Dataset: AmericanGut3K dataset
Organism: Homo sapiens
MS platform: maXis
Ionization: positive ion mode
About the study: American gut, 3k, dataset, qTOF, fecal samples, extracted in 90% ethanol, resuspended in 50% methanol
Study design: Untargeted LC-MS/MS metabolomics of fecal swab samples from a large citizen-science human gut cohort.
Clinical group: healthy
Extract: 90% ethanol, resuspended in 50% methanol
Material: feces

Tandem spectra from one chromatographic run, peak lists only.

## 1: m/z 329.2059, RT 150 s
mz 87.0450 intens 23
mz 89.0604 intens 921
mz 90.0640 intens 59
mz 107.0706 intens 31
mz 131.0695 intens 16
mz 133.0858 intens 994
mz 134.0888 intens 90
mz 135.0911 intens 16
mz 177.1114 intens 421
mz 178.1150 intens 70
mz 195.1224 intens 22
mz 221.1378 intens 102
mz 222.1406 intens 16
mz 239.1483 intens 68
mz 240.1500 intens 13
mz 283.1741 intens 83
mz 327.2007 intens 1000
mz 329.2057 intens 40

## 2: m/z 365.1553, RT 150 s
mz 305.1562 intens 132
mz 306.1585 intens 25
mz 363.1615 intens 1000
mz 365.1591 intens 180

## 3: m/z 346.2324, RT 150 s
mz 87.0457 intens 12
mz 89.0604 intens 481
mz 90.0646 intens 21
mz 107.0711 intens 14
mz 133.0857 intens 388
mz 134.0890 intens 46
mz 177.1108 intens 189
mz 178.1148 intens 18
mz 183.0781 intens 45
mz 195.1217 intens 12
mz 221.1383 intens 41
mz 239.1465 intens 33
mz 283.1751 intens 35
mz 327.2004 intens 1000
mz 328.2040 intens 252
mz 329.2044 intens 50
mz 344.2253 intens 48

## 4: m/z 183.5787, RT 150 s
mz 97.9704 intens 107
mz 98.9691 intens 47
mz 100.9937 intens 75
mz 119.0050 intens 59
mz 126.0449 intens 114
mz 131.9793 intens 74
mz 139.0522 intens 438
mz 141.9545 intens 86
mz 143.0000 intens 55
mz 145.0178 intens 153
mz 148.0558 intens 151
mz 149.0536 intens 54
mz 159.9673 intens 62
mz 161.0651 intens 1000
mz 163.0253 intens 253
mz 165.0946 intens 46
mz 177.9824 intens 47
mz 181.0389 intens 162

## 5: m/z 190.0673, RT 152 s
mz 113.0356 intens 57
mz 121.9616 intens 28
mz 122.0409 intens 46
mz 126.0431 intens 84
mz 132.0436 intens 40
mz 139.0562 intens 40
mz 148.0575 intens 25
mz 148.0872 intens 36
mz 150.9910 intens 39
mz 151.0211 intens 43
mz 155.0453 intens 72
mz 155.1188 intens 40
mz 161.0651 intens 373
mz 167.9774 intens 68
mz 168.0547 intens 68
mz 177.0597 intens 23
mz 181.0403 intens 104
mz 190.0679 intens 1000

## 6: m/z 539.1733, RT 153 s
mz 151.0308 intens 21
mz 239.0887 intens 25
mz 241.0440 intens 18
mz 293.0399 intens 18
mz 312.1026 intens 18
mz 349.2044 intens 19
mz 405.8062 intens 22
mz 408.7602 intens 33
mz 419.2274 intens 144
mz 420.2246 intens 31
mz 425.9948 intens 20
mz 437.2300 intens 41
mz 444.1519 intens 31
mz 505.2162 intens 20
mz 509.2563 intens 25
mz 537.1809 intens 26
mz 537.2352 intens 25
mz 539.1736 intens 1000

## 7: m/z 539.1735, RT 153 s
mz 169.0042 intens 22
mz 239.0903 intens 28
mz 243.1221 intens 24
mz 287.1500 intens 17
mz 419.2185 intens 76
mz 420.2343 intens 27
mz 433.1774 intens 19
mz 435.9958 intens 17
mz 437.2367 intens 33
mz 439.2438 intens 19
mz 455.1338 intens 19
mz 459.2256 intens 21
mz 509.3421 intens 18
mz 513.0887 intens 17
mz 523.2429 intens 39
mz 537.1480 intens 34
mz 537.1843 intens 20
mz 539.1732 intens 1000

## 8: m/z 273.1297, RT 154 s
mz 131.0341 intens 85
mz 192.0977 intens 50
mz 198.0953 intens 78
mz 202.8921 intens 85
mz 207.0932 intens 91
mz 228.1563 intens 91
mz 234.1031 intens 56
mz 237.1102 intens 53
mz 268.9431 intens 69
mz 273.1281 intens 1000

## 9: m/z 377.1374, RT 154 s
mz 87.0461 intens 37
mz 131.0024 intens 26
mz 155.0618 intens 26
mz 183.0926 intens 28
mz 214.1606 intens 34
mz 215.1740 intens 23
mz 233.0695 intens 24
mz 243.0488 intens 31
mz 247.0836 intens 23
mz 284.1834 intens 22
mz 293.0335 intens 30
mz 301.1505 intens 31
mz 312.1367 intens 31
mz 319.1358 intens 112
mz 349.1473 intens 26
mz 375.1284 intens 33
mz 375.1727 intens 57
mz 377.1412 intens 1000

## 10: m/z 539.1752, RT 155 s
mz 133.0774 intens 51
mz 137.0125 intens 57
mz 189.0434 intens 46
mz 209.0845 intens 46
mz 214.1155 intens 47
mz 215.0578 intens 46
mz 245.1256 intens 54
mz 257.0849 intens 50
mz 287.1462 intens 51
mz 315.1916 intens 47
mz 367.0126 intens 50
mz 414.8742 intens 49
mz 419.2253 intens 140
mz 459.2047 intens 54
mz 505.2402 intens 51
mz 523.2509 intens 104
mz 537.2496 intens 57
mz 539.1747 intens 1000

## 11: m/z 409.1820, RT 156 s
mz 213.0780 intens 10
mz 363.1599 intens 35
mz 407.1877 intens 1000
mz 409.1817 intens 683

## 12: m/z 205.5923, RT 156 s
mz 126.0424 intens 168
mz 127.0453 intens 35
mz 130.0468 intens 33
mz 139.0517 intens 409
mz 144.1086 intens 32
mz 145.0170 intens 111
mz 148.0583 intens 114
mz 159.0331 intens 47
mz 160.0571 intens 40
mz 161.0641 intens 730
mz 162.0705 intens 31
mz 163.0264 intens 246
mz 181.0396 intens 188
mz 182.9630 intens 39
mz 183.0775 intens 1000
mz 184.0813 intens 77
mz 189.0436 intens 154
mz 196.0831 intens 54

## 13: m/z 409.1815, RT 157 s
mz 207.0513 intens 14
mz 251.0750 intens 18
mz 277.0958 intens 13
mz 331.1703 intens 11
mz 349.1780 intens 56
mz 350.1860 intens 16
mz 353.0365 intens 10
mz 407.0801 intens 12
mz 407.1878 intens 1000
mz 409.1827 intens 995

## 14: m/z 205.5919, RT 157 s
mz 100.9919 intens 42
mz 126.0445 intens 96
mz 137.0111 intens 32
mz 139.0519 intens 226
mz 141.0327 intens 25
mz 145.0162 intens 93
mz 148.0580 intens 112
mz 160.0652 intens 27
mz 161.0639 intens 635
mz 162.0645 intens 70
mz 163.0282 intens 318
mz 163.0580 intens 28
mz 164.0289 intens 36
mz 174.0714 intens 43
mz 181.0409 intens 88
mz 183.0773 intens 1000
mz 189.0410 intens 88

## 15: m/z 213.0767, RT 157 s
mz 100.0294 intens 67
mz 126.0412 intens 111
mz 137.0352 intens 111
mz 139.0512 intens 162
mz 145.0160 intens 67
mz 147.0393 intens 292
mz 160.0407 intens 118
mz 160.9864 intens 127
mz 161.0649 intens 164
mz 169.0485 intens 77
mz 174.0759 intens 63
mz 182.0619 intens 174
mz 183.0762 intens 90
mz 190.0732 intens 85
mz 191.0376 intens 100
mz 191.0631 intens 118
mz 205.0127 intens 129
mz 213.0763 intens 1000

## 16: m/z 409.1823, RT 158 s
mz 349.1827 intens 103
mz 350.1848 intens 14
mz 407.1883 intens 1000
mz 409.1852 intens 169

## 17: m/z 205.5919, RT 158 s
mz 92.0510 intens 33
mz 100.9926 intens 42
mz 113.0354 intens 29
mz 117.0385 intens 38
mz 126.0489 intens 30
mz 133.9284 intens 42
mz 139.0523 intens 153
mz 142.9567 intens 33
mz 145.0152 intens 131
mz 148.0556 intens 67
mz 161.0636 intens 683
mz 162.0672 intens 29
mz 163.0281 intens 131
mz 181.0364 intens 113
mz 183.0767 intens 1000
mz 184.0813 intens 51
mz 189.0421 intens 64
mz 196.0893 intens 33

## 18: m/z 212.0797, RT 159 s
mz 108.0778 intens 36
mz 126.0313 intens 45
mz 133.0329 intens 45
mz 133.1064 intens 47
mz 139.0522 intens 236
mz 145.0163 intens 41
mz 146.0377 intens 41
mz 148.0586 intens 130
mz 149.0606 intens 36
mz 152.0600 intens 50
mz 159.0505 intens 36
mz 161.0627 intens 341
mz 172.0758 intens 38
mz 181.0367 intens 91
mz 183.0793 intens 343
mz 206.0353 intens 39
mz 207.0567 intens 45
mz 212.0795 intens 1000

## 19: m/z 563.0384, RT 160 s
mz 156.8170 intens 20
mz 262.1768 intens 21
mz 271.0293 intens 20
mz 272.0420 intens 33
mz 293.0128 intens 1000
mz 294.0160 intens 179
mz 295.0081 intens 61
mz 311.0251 intens 86
mz 344.9945 intens 31
mz 345.1589 intens 19
mz 363.0139 intens 42
mz 367.0189 intens 22
mz 375.2008 intens 26
mz 481.2597 intens 198
mz 482.2601 intens 31
mz 485.1227 intens 20
mz 549.2600 intens 18
mz 561.1993 intens 25

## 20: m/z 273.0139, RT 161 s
mz 92.0505 intens 223
mz 108.0453 intens 329
mz 109.0157 intens 11
mz 109.0473 intens 73
mz 116.0286 intens 83
mz 117.0308 intens 24
mz 118.0240 intens 17
mz 140.0819 intens 13
mz 156.0107 intens 1000
mz 157.0139 intens 376
mz 158.0051 intens 263
mz 159.0077 intens 18
mz 178.9790 intens 11
mz 180.9721 intens 15
mz 209.1063 intens 13
mz 225.1695 intens 14
mz 255.1055 intens 21
mz 271.0311 intens 246

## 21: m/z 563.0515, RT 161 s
mz 175.1134 intens 24
mz 267.1127 intens 31
mz 268.0854 intens 26
mz 271.0378 intens 31
mz 284.1749 intens 25
mz 293.0131 intens 1000
mz 294.0154 intens 104
mz 295.0037 intens 53
mz 311.0240 intens 82
mz 312.0304 intens 50
mz 334.0364 intens 25
mz 363.0060 intens 32
mz 389.0010 intens 25
mz 395.1785 intens 25
mz 413.1134 intens 38
mz 481.2569 intens 132
mz 482.2582 intens 56
mz 549.2717 intens 81

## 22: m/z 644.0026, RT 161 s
mz 156.0130 intens 123
mz 180.0124 intens 101
mz 285.2953 intens 176
mz 292.0088 intens 94
mz 371.1873 intens 113
mz 371.2307 intens 107
mz 437.2298 intens 179
mz 476.0511 intens 154
mz 481.2686 intens 195
mz 482.2723 intens 113
mz 520.0021 intens 123
mz 529.1589 intens 104
mz 551.9641 intens 94
mz 640.3215 intens 195
mz 641.2463 intens 462
mz 641.3079 intens 97
mz 642.2512 intens 318
mz 644.0077 intens 1000

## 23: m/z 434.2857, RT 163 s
mz 87.0451 intens 23
mz 89.0604 intens 384
mz 90.0640 intens 22
mz 133.0857 intens 403
mz 134.0898 intens 30
mz 177.1113 intens 195
mz 178.1151 intens 18
mz 221.1370 intens 74
mz 227.1039 intens 42
mz 265.1647 intens 28
mz 309.1888 intens 17
mz 327.2006 intens 24
mz 371.2261 intens 33
mz 415.2527 intens 1000
mz 416.2565 intens 233
mz 417.2593 intens 45
mz 432.2802 intens 323
mz 434.2886 intens 18

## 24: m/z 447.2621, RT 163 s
mz 87.0461 intens 169
mz 89.0610 intens 931
mz 90.0632 intens 190
mz 103.0403 intens 832
mz 131.0689 intens 187
mz 133.0848 intens 388
mz 147.0653 intens 439
mz 191.0930 intens 256
mz 227.1043 intens 194
mz 279.1519 intens 293
mz 283.1733 intens 267
mz 349.2042 intens 194
mz 383.2289 intens 176
mz 411.2208 intens 1000
mz 415.2515 intens 311
mz 429.2323 intens 517
mz 430.2290 intens 370
mz 447.2621 intens 506

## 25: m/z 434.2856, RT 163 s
mz 89.0605 intens 306
mz 131.0703 intens 16
mz 133.0858 intens 344
mz 134.0890 intens 26
mz 177.1114 intens 199
mz 178.1148 intens 17
mz 221.1367 intens 70
mz 227.1035 intens 139
mz 265.1649 intens 23
mz 283.1742 intens 17
mz 309.1892 intens 20
mz 327.2004 intens 36
mz 371.2281 intens 33
mz 415.2532 intens 1000
mz 416.2570 intens 197
mz 417.2589 intens 52
mz 432.2799 intens 297
mz 434.2862 intens 19

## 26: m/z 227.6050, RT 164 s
mz 97.9728 intens 31
mz 117.0399 intens 37
mz 139.0508 intens 151
mz 143.0054 intens 64
mz 145.0170 intens 114
mz 161.0657 intens 537
mz 163.0269 intens 315
mz 181.0378 intens 198
mz 183.0789 intens 551
mz 189.0441 intens 167
mz 190.0439 intens 30
mz 205.0898 intens 1000
mz 206.0948 intens 60
mz 207.0533 intens 475
mz 208.0563 intens 54
mz 215.0583 intens 42
mz 221.0717 intens 30
mz 225.0636 intens 75

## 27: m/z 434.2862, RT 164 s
mz 87.0445 intens 27
mz 89.0606 intens 400
mz 90.0648 intens 18
mz 133.0857 intens 432
mz 134.0896 intens 37
mz 177.1117 intens 193
mz 178.1145 intens 17
mz 221.1378 intens 57
mz 227.1033 intens 67
mz 265.1617 intens 24
mz 283.1743 intens 17
mz 327.1998 intens 33
mz 371.2278 intens 38
mz 415.2534 intens 1000
mz 416.2571 intens 233
mz 417.2588 intens 48
mz 432.2795 intens 319
mz 434.2844 intens 17

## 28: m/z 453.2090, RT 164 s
mz 393.2094 intens 117
mz 394.2127 intens 21
mz 451.2142 intens 1000
mz 453.2114 intens 202

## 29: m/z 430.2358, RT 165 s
mz 87.0445 intens 35
mz 89.0606 intens 446
mz 103.0392 intens 116
mz 131.0691 intens 20
mz 133.0858 intens 500
mz 134.0887 intens 23
mz 147.0652 intens 15
mz 175.0973 intens 19
mz 177.1115 intens 211
mz 221.1376 intens 65
mz 235.1175 intens 19
mz 265.1630 intens 22
mz 309.1884 intens 18
mz 327.2005 intens 31
mz 371.2270 intens 25
mz 415.2532 intens 1000
mz 416.2556 intens 110
mz 430.2347 intens 17

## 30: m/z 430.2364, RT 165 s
mz 87.0451 intens 66
mz 89.0607 intens 478
mz 103.0393 intens 211
mz 131.0696 intens 36
mz 133.0857 intens 462
mz 134.0889 intens 25
mz 147.0642 intens 34
mz 175.0954 intens 39
mz 177.1114 intens 254
mz 191.0897 intens 40
mz 221.1371 intens 73
mz 235.1172 intens 44
mz 265.1618 intens 29
mz 327.1994 intens 32
mz 371.2280 intens 56
mz 415.2529 intens 1000
mz 416.2555 intens 130
mz 430.2333 intens 40

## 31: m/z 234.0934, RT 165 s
mz 139.0511 intens 64
mz 145.0159 intens 37
mz 147.0341 intens 35
mz 148.0553 intens 73
mz 152.0579 intens 40
mz 159.0478 intens 62
mz 161.0648 intens 255
mz 168.0580 intens 98
mz 174.0683 intens 36
mz 177.8526 intens 37
mz 183.0775 intens 162
mz 190.0668 intens 30
mz 203.0684 intens 28
mz 204.0686 intens 30
mz 205.0909 intens 312
mz 207.0547 intens 65
mz 225.0625 intens 29
mz 234.0944 intens 1000

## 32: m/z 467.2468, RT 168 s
mz 186.0257 intens 33
mz 209.0769 intens 32
mz 211.0638 intens 31
mz 227.0989 intens 42
mz 271.1130 intens 30
mz 275.1088 intens 40
mz 283.0973 intens 28
mz 290.8028 intens 27
mz 349.1842 intens 86
mz 361.2089 intens 27
mz 401.6724 intens 28
mz 407.1903 intens 81
mz 408.1947 intens 93
mz 448.2287 intens 38
mz 462.8093 intens 36
mz 465.1931 intens 1000
mz 465.2582 intens 31
mz 467.2448 intens 822

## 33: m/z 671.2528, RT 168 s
mz 89.0628 intens 73
mz 153.0302 intens 51
mz 219.2657 intens 45
mz 221.0803 intens 48
mz 296.0746 intens 43
mz 326.3970 intens 45
mz 441.0046 intens 50
mz 451.1222 intens 46
mz 497.9990 intens 48
mz 502.9652 intens 45
mz 522.1649 intens 56
mz 549.1133 intens 51
mz 551.3055 intens 108
mz 569.3027 intens 54
mz 570.3197 intens 67
mz 571.3218 intens 74
mz 669.2329 intens 56
mz 671.2531 intens 1000

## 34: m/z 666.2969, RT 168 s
mz 204.0816 intens 65
mz 207.0518 intens 63
mz 249.1186 intens 65
mz 257.1039 intens 74
mz 309.0414 intens 63
mz 364.1070 intens 68
mz 488.0382 intens 83
mz 569.3129 intens 1000
mz 570.1215 intens 74
mz 570.3120 intens 259
mz 571.2905 intens 74
mz 585.2778 intens 137
mz 606.0971 intens 97
mz 625.1674 intens 65
mz 630.9532 intens 74
mz 662.7563 intens 74
mz 663.2509 intens 90
mz 664.2986 intens 68

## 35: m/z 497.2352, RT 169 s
mz 117.0946 intens 8
mz 275.1118 intens 8
mz 349.1823 intens 12
mz 451.2131 intens 14
mz 470.9879 intens 9
mz 495.1456 intens 13
mz 495.2404 intens 716
mz 497.2360 intens 1000

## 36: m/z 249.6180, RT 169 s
mz 89.0614 intens 104
mz 139.0519 intens 134
mz 143.0021 intens 57
mz 145.0173 intens 163
mz 148.0559 intens 54
mz 161.0641 intens 429
mz 163.0268 intens 265
mz 174.0688 intens 92
mz 181.0379 intens 79
mz 183.0776 intens 332
mz 189.0416 intens 279
mz 205.0889 intens 342
mz 207.0534 intens 463
mz 208.0578 intens 44
mz 225.0628 intens 77
mz 227.1037 intens 1000
mz 228.1031 intens 61
mz 233.0701 intens 186

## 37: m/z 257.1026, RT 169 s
mz 138.0322 intens 321
mz 139.0526 intens 44
mz 147.0376 intens 304
mz 149.0101 intens 32
mz 152.0489 intens 32
mz 160.0458 intens 88
mz 161.0664 intens 35
mz 178.9951 intens 100
mz 182.0535 intens 99
mz 183.0610 intens 72
mz 204.0692 intens 229
mz 205.0757 intens 65
mz 220.1696 intens 42
mz 227.1017 intens 49
mz 235.0923 intens 48
mz 249.0419 intens 165
mz 251.0770 intens 64
mz 257.1028 intens 1000

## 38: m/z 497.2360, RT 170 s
mz 407.1810 intens 13
mz 437.2339 intens 33
mz 495.2398 intens 1000
mz 497.2354 intens 918

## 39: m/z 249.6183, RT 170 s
mz 139.0515 intens 87
mz 145.0169 intens 126
mz 152.0618 intens 78
mz 161.0641 intens 311
mz 163.0270 intens 289
mz 174.0761 intens 130
mz 181.0395 intens 52
mz 183.0779 intens 371
mz 189.0412 intens 223
mz 196.0870 intens 86
mz 205.0891 intens 406
mz 207.0521 intens 615
mz 218.1047 intens 61
mz 225.0642 intens 135
mz 227.1027 intens 1000
mz 228.1036 intens 61
mz 233.0677 intens 431
mz 234.0758 intens 67

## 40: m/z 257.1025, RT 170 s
mz 89.0611 intens 85
mz 134.9747 intens 66
mz 138.0301 intens 81
mz 147.0396 intens 180
mz 160.0375 intens 63
mz 179.0019 intens 67
mz 181.0324 intens 73
mz 182.0568 intens 106
mz 196.0844 intens 137
mz 203.0674 intens 100
mz 204.0706 intens 259
mz 205.0126 intens 116
mz 205.0902 intens 179
mz 206.0186 intens 66
mz 207.0548 intens 81
mz 235.0929 intens 78
mz 249.0411 intens 194
mz 257.1030 intens 1000

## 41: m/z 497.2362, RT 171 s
mz 437.2355 intens 106
mz 438.2395 intens 23
mz 495.2411 intens 1000
mz 497.2381 intens 129

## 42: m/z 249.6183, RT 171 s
mz 126.0457 intens 67
mz 138.0496 intens 50
mz 145.0141 intens 144
mz 160.0596 intens 109
mz 161.0659 intens 279
mz 163.0266 intens 166
mz 174.0723 intens 147
mz 181.0388 intens 196
mz 183.0777 intens 390
mz 189.0434 intens 307
mz 196.0844 intens 80
mz 205.0908 intens 427
mz 207.0543 intens 513
mz 221.0712 intens 79
mz 225.0629 intens 131
mz 227.1054 intens 1000
mz 233.0666 intens 296
mz 237.7584 intens 67

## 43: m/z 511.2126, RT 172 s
mz 163.0813 intens 18
mz 238.9052 intens 16
mz 277.1126 intens 17
mz 303.0015 intens 16
mz 367.3625 intens 17
mz 386.9194 intens 17
mz 393.2113 intens 58
mz 400.9892 intens 18
mz 409.1701 intens 28
mz 451.2174 intens 74
mz 452.2221 intens 34
mz 464.0534 intens 18
mz 483.7700 intens 17
mz 508.2057 intens 16
mz 509.1373 intens 16
mz 509.2213 intens 1000
mz 509.2742 intens 26
mz 511.2124 intens 476

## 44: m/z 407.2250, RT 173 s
mz 89.0602 intens 34
mz 153.0379 intens 36
mz 162.0653 intens 53
mz 169.0980 intens 43
mz 183.0837 intens 51
mz 189.0412 intens 37
mz 195.0845 intens 37
mz 200.0134 intens 37
mz 221.1398 intens 45
mz 256.0445 intens 74
mz 270.1073 intens 56
mz 290.9507 intens 51
mz 294.0951 intens 36
mz 311.1180 intens 39
mz 337.0948 intens 67
mz 389.1295 intens 53
mz 405.1675 intens 65
mz 407.2258 intens 1000

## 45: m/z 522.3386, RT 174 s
mz 87.0452 intens 22
mz 89.0604 intens 319
mz 133.0858 intens 391
mz 134.0895 intens 27
mz 177.1115 intens 201
mz 178.1159 intens 19
mz 221.1378 intens 74
mz 265.1636 intens 49
mz 271.1312 intens 32
mz 309.1880 intens 26
mz 353.2186 intens 19
mz 415.2519 intens 23
mz 459.2800 intens 29
mz 503.3062 intens 1000
mz 504.3096 intens 251
mz 505.3109 intens 53
mz 520.3324 intens 954
mz 522.3381 intens 55

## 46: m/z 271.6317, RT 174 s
mz 89.0604 intens 65
mz 145.0165 intens 159
mz 161.0639 intens 288
mz 163.0265 intens 260
mz 174.0726 intens 224
mz 181.0387 intens 211
mz 183.0794 intens 199
mz 189.0409 intens 162
mz 196.0850 intens 162
mz 205.0885 intens 181
mz 207.0523 intens 428
mz 218.0937 intens 131
mz 227.1030 intens 269
mz 233.0695 intens 204
mz 240.1104 intens 74
mz 249.1178 intens 1000
mz 251.0784 intens 613
mz 252.0826 intens 50

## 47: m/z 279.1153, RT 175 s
mz 116.9645 intens 147
mz 138.0346 intens 177
mz 139.0331 intens 136
mz 139.0536 intens 94
mz 147.0371 intens 687
mz 160.0452 intens 366
mz 178.9980 intens 98
mz 181.0644 intens 104
mz 182.0592 intens 506
mz 183.0645 intens 140
mz 204.0673 intens 147
mz 205.0150 intens 177
mz 205.0816 intens 130
mz 226.0803 intens 183
mz 234.0885 intens 125
mz 235.0892 intens 106
mz 249.0370 intens 130
mz 279.1156 intens 1000

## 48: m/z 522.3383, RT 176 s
mz 87.0453 intens 40
mz 89.0605 intens 430
mz 90.0635 intens 19
mz 133.0856 intens 480
mz 134.0883 intens 31
mz 177.1116 intens 208
mz 221.1378 intens 69
mz 265.1636 intens 40
mz 271.1287 intens 28
mz 309.1894 intens 25
mz 353.2176 intens 27
mz 415.2515 intens 20
mz 459.2813 intens 31
mz 503.3057 intens 1000
mz 504.3094 intens 234
mz 505.3128 intens 51
mz 520.3325 intens 851
mz 522.3372 intens 42

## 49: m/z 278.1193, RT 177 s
mz 146.0420 intens 69
mz 147.0396 intens 104
mz 159.0503 intens 76
mz 160.0597 intens 35
mz 161.0648 intens 130
mz 169.0278 intens 34
mz 174.0720 intens 66
mz 177.0442 intens 40
mz 177.0662 intens 36
mz 183.0784 intens 172
mz 189.0475 intens 35
mz 196.0858 intens 79
mz 205.0080 intens 39
mz 205.0947 intens 147
mz 233.0694 intens 50
mz 246.0463 intens 37
mz 249.1190 intens 44
mz 278.1204 intens 1000

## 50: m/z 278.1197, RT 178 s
mz 103.0412 intens 91
mz 137.0372 intens 101
mz 146.0419 intens 160
mz 152.0617 intens 88
mz 165.0641 intens 78
mz 169.0553 intens 91
mz 171.0596 intens 111
mz 174.0681 intens 114
mz 177.0423 intens 81
mz 183.0850 intens 124
mz 184.0668 intens 94
mz 203.0619 intens 107
mz 207.0605 intens 88
mz 221.0635 intens 81
mz 221.1034 intens 91
mz 227.1148 intens 114
mz 276.1186 intens 85
mz 278.1207 intens 1000

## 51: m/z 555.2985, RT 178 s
mz 275.1109 intens 15
mz 286.9828 intens 18
mz 288.0873 intens 14
mz 301.0320 intens 14
mz 354.9618 intens 13
mz 366.8443 intens 14
mz 369.0000 intens 15
mz 398.9494 intens 14
mz 423.2088 intens 14
mz 437.2371 intens 35
mz 444.0305 intens 14
mz 495.2430 intens 72
mz 496.2560 intens 18
mz 508.7549 intens 13
mz 552.3465 intens 18
mz 553.1736 intens 28
mz 553.2481 intens 843
mz 555.2984 intens 1000

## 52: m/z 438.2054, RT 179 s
mz 89.0600 intens 84
mz 177.1235 intens 82
mz 179.0422 intens 96
mz 199.0975 intens 64
mz 206.0569 intens 62
mz 213.0640 intens 65
mz 225.0236 intens 78
mz 264.1226 intens 87
mz 308.1432 intens 124
mz 316.1202 intens 62
mz 319.8110 intens 67
mz 349.1823 intens 104
mz 393.2054 intens 115
mz 395.1581 intens 75
mz 427.2161 intens 324
mz 427.7112 intens 98
mz 435.7047 intens 96
mz 438.2024 intens 1000

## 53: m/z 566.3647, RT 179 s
mz 87.0450 intens 25
mz 89.0605 intens 256
mz 131.0705 intens 14
mz 133.0856 intens 282
mz 134.0890 intens 20
mz 175.0954 intens 15
mz 177.1114 intens 139
mz 178.1148 intens 18
mz 221.1369 intens 47
mz 265.1635 intens 25
mz 293.1429 intens 25
mz 309.1894 intens 23
mz 353.2151 intens 17
mz 547.3323 intens 643
mz 548.3355 intens 169
mz 549.3385 intens 37
mz 564.3588 intens 1000
mz 566.3632 intens 59

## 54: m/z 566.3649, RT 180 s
mz 87.0444 intens 25
mz 89.0605 intens 356
mz 131.0703 intens 14
mz 133.0858 intens 354
mz 134.0882 intens 20
mz 175.0956 intens 15
mz 177.1114 intens 148
mz 221.1374 intens 50
mz 265.1638 intens 28
mz 293.1419 intens 33
mz 309.1920 intens 18
mz 353.2165 intens 17
mz 503.3041 intens 18
mz 547.3329 intens 686
mz 548.3356 intens 168
mz 549.3388 intens 47
mz 564.3592 intens 1000
mz 566.3655 intens 61

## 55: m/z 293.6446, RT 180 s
mz 89.0605 intens 109
mz 145.0169 intens 195
mz 161.0646 intens 233
mz 163.0266 intens 256
mz 174.0709 intens 125
mz 181.0343 intens 104
mz 183.0772 intens 208
mz 189.0436 intens 224
mz 196.0838 intens 108
mz 207.0546 intens 368
mz 218.0963 intens 219
mz 227.1034 intens 141
mz 233.0691 intens 441
mz 240.1129 intens 100
mz 249.1171 intens 231
mz 251.0795 intens 675
mz 271.1303 intens 1000
mz 277.0951 intens 425

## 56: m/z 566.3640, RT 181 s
mz 87.0453 intens 31
mz 89.0603 intens 400
mz 90.0643 intens 16
mz 131.0693 intens 19
mz 133.0858 intens 398
mz 134.0889 intens 24
mz 177.1118 intens 137
mz 221.1389 intens 38
mz 265.1657 intens 25
mz 309.1889 intens 19
mz 327.2015 intens 18
mz 353.2185 intens 22
mz 503.3070 intens 14
mz 547.3330 intens 718
mz 548.3360 intens 162
mz 549.3379 intens 43
mz 564.3589 intens 1000
mz 566.3640 intens 59

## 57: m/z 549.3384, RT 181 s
mz 87.0450 intens 59
mz 89.0606 intens 697
mz 131.0697 intens 50
mz 133.0854 intens 938
mz 134.0888 intens 66
mz 175.0946 intens 36
mz 177.1115 intens 545
mz 178.1148 intens 43
mz 221.1370 intens 202
mz 265.1626 intens 87
mz 283.1736 intens 36
mz 309.1886 intens 50
mz 327.1991 intens 41
mz 353.2176 intens 36
mz 371.2266 intens 39
mz 503.3056 intens 51
mz 547.3315 intens 1000
mz 549.3367 intens 66

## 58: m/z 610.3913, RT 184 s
mz 87.0449 intens 20
mz 89.0607 intens 207
mz 131.0701 intens 13
mz 133.0858 intens 218
mz 134.0894 intens 17
mz 175.0965 intens 10
mz 177.1118 intens 102
mz 221.1380 intens 34
mz 265.1638 intens 20
mz 309.1901 intens 13
mz 353.2164 intens 12
mz 397.2442 intens 12
mz 547.3306 intens 12
mz 591.3585 intens 426
mz 592.3623 intens 128
mz 593.3647 intens 23
mz 608.3854 intens 1000
mz 610.3901 intens 68

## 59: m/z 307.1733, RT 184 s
mz 89.0607 intens 1000
mz 107.0733 intens 167
mz 117.0586 intens 39
mz 121.0070 intens 39
mz 133.0860 intens 517
mz 134.0931 intens 42
mz 144.0754 intens 255
mz 166.0900 intens 350
mz 176.1096 intens 58
mz 177.1123 intens 218
mz 188.1044 intens 195
mz 193.0690 intens 130
mz 210.1126 intens 91
mz 219.0809 intens 51
mz 221.1348 intens 41
mz 263.1100 intens 52
mz 283.1745 intens 103
mz 305.1567 intens 41

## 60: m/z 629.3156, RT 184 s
mz 104.8762 intens 6
mz 178.1130 intens 6
mz 212.0837 intens 7
mz 237.0270 intens 5
mz 293.1407 intens 8
mz 315.1561 intens 26
mz 315.6604 intens 34
mz 316.1564 intens 13
mz 380.2564 intens 6
mz 409.1855 intens 6
mz 421.4972 intens 9
mz 447.2169 intens 6
mz 525.2860 intens 11
mz 526.2748 intens 7
mz 583.2974 intens 18
mz 625.0223 intens 6
mz 627.3168 intens 316
mz 629.3162 intens 1000

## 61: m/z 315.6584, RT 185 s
mz 89.0607 intens 99
mz 145.0154 intens 39
mz 161.0662 intens 64
mz 163.0290 intens 64
mz 183.0770 intens 71
mz 188.1031 intens 45
mz 189.0425 intens 57
mz 196.0846 intens 100
mz 207.0520 intens 170
mz 218.0984 intens 71
mz 233.0686 intens 203
mz 240.1109 intens 53
mz 249.1170 intens 41
mz 251.0797 intens 175
mz 271.1302 intens 66
mz 277.0984 intens 163
mz 293.1443 intens 271
mz 315.6588 intens 1000

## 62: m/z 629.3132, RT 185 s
mz 315.1535 intens 31
mz 569.3137 intens 46
mz 570.3157 intens 11
mz 627.3198 intens 1000
mz 629.3153 intens 725

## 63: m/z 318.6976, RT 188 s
mz 80.0558 intens 158
mz 87.0454 intens 54
mz 89.0604 intens 1000
mz 90.0635 intens 41
mz 102.0684 intens 227
mz 107.0704 intens 32
mz 111.0735 intens 42
mz 124.0810 intens 218
mz 133.0857 intens 950
mz 134.0889 intens 63
mz 142.0907 intens 37
mz 146.0939 intens 102
mz 155.0988 intens 276
mz 164.1044 intens 42
mz 168.1057 intens 33
mz 177.1116 intens 410
mz 199.1251 intens 91
mz 221.1372 intens 78

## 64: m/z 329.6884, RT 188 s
mz 87.0468 intens 35
mz 89.0603 intens 1000
mz 107.0713 intens 38
mz 131.0726 intens 26
mz 133.0854 intens 480
mz 134.0900 intens 45
mz 144.0767 intens 608
mz 153.0802 intens 25
mz 166.0897 intens 474
mz 175.0954 intens 46
mz 177.1118 intens 247
mz 178.1162 intens 24
mz 188.1029 intens 245
mz 210.1166 intens 95
mz 221.1373 intens 96
mz 232.1352 intens 48
mz 283.1728 intens 62
mz 329.6879 intens 32

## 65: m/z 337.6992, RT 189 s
mz 89.0609 intens 1000
mz 133.0859 intens 653
mz 144.0776 intens 627
mz 166.0903 intens 786
mz 177.1128 intens 254
mz 188.1031 intens 568
mz 196.0830 intens 282
mz 207.0546 intens 209
mz 210.1160 intens 494
mz 218.0997 intens 238
mz 232.1300 intens 253
mz 233.0702 intens 221
mz 240.1099 intens 207
mz 251.0805 intens 523
mz 277.0968 intens 292
mz 293.1434 intens 284
mz 315.1567 intens 839
mz 329.1884 intens 328

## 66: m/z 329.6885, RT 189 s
mz 87.0460 intens 83
mz 89.0606 intens 1000
mz 90.0651 intens 68
mz 133.0854 intens 595
mz 134.0927 intens 52
mz 144.0769 intens 594
mz 166.0894 intens 552
mz 175.0965 intens 45
mz 176.1000 intens 31
mz 177.1104 intens 343
mz 178.1145 intens 47
mz 188.1045 intens 205
mz 210.1109 intens 48
mz 221.1351 intens 59
mz 222.1415 intens 38
mz 232.1321 intens 63
mz 283.1716 intens 89
mz 307.1731 intens 30

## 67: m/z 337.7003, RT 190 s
mz 89.0607 intens 1000
mz 133.0860 intens 409
mz 144.0767 intens 249
mz 146.0587 intens 120
mz 166.0890 intens 333
mz 177.1130 intens 235
mz 183.0757 intens 160
mz 188.1027 intens 315
mz 195.0936 intens 167
mz 196.0831 intens 99
mz 207.0560 intens 125
mz 210.1149 intens 127
mz 227.1070 intens 159
mz 251.0824 intens 225
mz 254.1395 intens 230
mz 315.1598 intens 411
mz 315.6611 intens 232
mz 329.1866 intens 315

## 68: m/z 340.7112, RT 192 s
mz 80.0558 intens 161
mz 87.0456 intens 54
mz 89.0604 intens 1000
mz 90.0639 intens 49
mz 102.0682 intens 216
mz 107.0702 intens 45
mz 111.0739 intens 45
mz 124.0805 intens 187
mz 133.0857 intens 875
mz 134.0896 intens 51
mz 146.0929 intens 98
mz 155.0991 intens 210
mz 164.1031 intens 46
mz 168.1067 intens 39
mz 177.1116 intens 448
mz 178.1133 intens 20
mz 199.1252 intens 71
mz 221.1374 intens 85

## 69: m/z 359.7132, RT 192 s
mz 89.0605 intens 1000
mz 133.0855 intens 851
mz 144.0773 intens 512
mz 166.0892 intens 504
mz 177.1119 intens 253
mz 188.1035 intens 526
mz 207.0527 intens 133
mz 210.1171 intens 221
mz 221.1379 intens 139
mz 232.1304 intens 158
mz 233.0695 intens 126
mz 251.0797 intens 219
mz 254.1427 intens 120
mz 262.1246 intens 139
mz 277.0943 intens 160
mz 337.1700 intens 286
mz 351.2003 intens 361
mz 351.7011 intens 233

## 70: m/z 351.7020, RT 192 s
mz 87.0450 intens 36
mz 89.0606 intens 1000
mz 90.0644 intens 43
mz 107.0714 intens 37
mz 131.0707 intens 39
mz 133.0853 intens 637
mz 134.0879 intens 68
mz 144.0768 intens 562
mz 166.0902 intens 617
mz 175.0965 intens 46
mz 177.1121 intens 329
mz 178.1155 intens 45
mz 188.1021 intens 436
mz 210.1166 intens 127
mz 221.1353 intens 69
mz 232.1277 intens 66
mz 254.1358 intens 38
mz 283.1751 intens 52

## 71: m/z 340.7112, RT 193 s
mz 80.0560 intens 185
mz 87.0447 intens 47
mz 89.0606 intens 975
mz 90.0635 intens 45
mz 102.0680 intens 244
mz 107.0699 intens 32
mz 111.0736 intens 48
mz 124.0808 intens 213
mz 131.0683 intens 31
mz 133.0856 intens 1000
mz 134.0898 intens 38
mz 146.0932 intens 103
mz 155.0993 intens 296
mz 164.1041 intens 37
mz 168.1074 intens 46
mz 177.1114 intens 450
mz 199.1251 intens 68
mz 221.1386 intens 75

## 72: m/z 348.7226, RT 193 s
mz 80.0554 intens 109
mz 87.0439 intens 75
mz 89.0607 intens 1000
mz 102.0680 intens 140
mz 124.0807 intens 160
mz 131.0712 intens 47
mz 133.0854 intens 998
mz 144.0767 intens 246
mz 155.1002 intens 176
mz 166.0885 intens 148
mz 175.0941 intens 45
mz 177.1109 intens 610
mz 188.1006 intens 61
mz 199.1250 intens 159
mz 221.1359 intens 205
mz 243.1489 intens 56
mz 283.1729 intens 47
mz 340.2101 intens 82

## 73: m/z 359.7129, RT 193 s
mz 89.0605 intens 1000
mz 133.0850 intens 884
mz 144.0774 intens 475
mz 166.0890 intens 627
mz 175.0948 intens 113
mz 177.1109 intens 368
mz 188.1042 intens 533
mz 207.0530 intens 111
mz 210.1154 intens 384
mz 218.0991 intens 118
mz 221.1378 intens 144
mz 232.1283 intens 218
mz 233.0691 intens 129
mz 254.1421 intens 161
mz 277.0963 intens 110
mz 337.1692 intens 248
mz 351.2004 intens 583
mz 351.7012 intens 158

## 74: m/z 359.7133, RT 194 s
mz 89.0607 intens 1000
mz 103.0402 intens 83
mz 133.0858 intens 703
mz 144.0771 intens 512
mz 166.0903 intens 516
mz 177.1126 intens 317
mz 188.1049 intens 305
mz 207.0544 intens 128
mz 210.1146 intens 168
mz 232.1286 intens 122
mz 233.0663 intens 90
mz 240.1081 intens 81
mz 254.1395 intens 96
mz 262.1203 intens 77
mz 337.1668 intens 95
mz 337.6687 intens 114
mz 351.2011 intens 428
mz 351.7010 intens 164
